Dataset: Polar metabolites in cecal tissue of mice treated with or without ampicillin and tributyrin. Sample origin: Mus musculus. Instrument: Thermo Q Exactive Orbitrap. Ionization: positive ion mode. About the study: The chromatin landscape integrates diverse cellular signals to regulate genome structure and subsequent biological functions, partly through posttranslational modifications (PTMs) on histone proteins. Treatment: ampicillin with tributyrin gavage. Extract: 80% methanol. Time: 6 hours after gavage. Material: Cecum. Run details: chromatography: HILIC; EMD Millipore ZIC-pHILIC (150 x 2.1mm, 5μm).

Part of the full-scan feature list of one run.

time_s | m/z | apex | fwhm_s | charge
831 | 155.107 | 9.7e4 | 29 | -
831 | 228.098 | 9.6e4 | 13 | -
831 | 206.102 | 8.9e4 | 23 | -
831 | 308.091 | 8.8e4 | 19 | -
831 | 229.130 | 8.6e4 | 10 | -
831 | 217.130 | 8.5e4 | 13 | -
831 | 226.180 | 8.3e4 | 31 | -
831 | 127.039 | 8.1e4 | 13 | -
831 | 189.087 | 7.2e4 | 10 | -
831 | 234.108 | 7.0e4 | 15 | -
831 | 432.171 | 6.6e4 | 10 | -
831 | 190.082 | 6.5e4 | 10 | -
831 | 196.080 | 5.0e4 | 25 | -
831 | 556.262 | 5.1e4 | 17 | 1
833 | 176.103 | 7.0e5 | 17 | -
833 | 111.055 | 2.4e5 | 34 | -
833 | 342.166 | 2.4e5 | 27 | -
833 | 128.070 | 2.2e5 | 31 | -
833 | 161.092 | 1.8e5 | 15 | -
833 | 264.119 | 1.6e5 | 17 | -
833 | 58.065 | 1.3e5 | 13 | -
833 | 139.050 | 9.6e4 | 21 | -
833 | 246.080 | 9.5e4 | 15 | -
833 | 315.158 | 8.2e4 | 10 | -
833 | 272.113 | 7.7e4 | 10 | -
833 | 173.092 | 7.2e4 | 21 | -
833 | 231.098 | 5.7e4 | 8 | -
833 | 102.066 | 5.6e4 | 23 | -
833 | 112.039 | 5.4e4 | 15 | -
833 | 523.049 | 2.6e5 | 10 | 1
833 | 539.023 | 1.2e5 | 10 | 1
833 | 795.060 | 6.5e4 | 8 | -
833 | 811.033 | 5.6e4 | 8 | -
835 | 190.119 | 4.4e5 | 19 | -
835 | 300.129 | 2.8e5 | 13 | -
835 | 206.654 | 2.2e5 | 13 | -
835 | 188.128 | 1.3e5 | 34 | -
835 | 265.092 | 1.2e5 | 8 | -
835 | 258.145 | 9.5e4 | 11 | -
835 | 157.097 | 7.6e4 | 8 | -
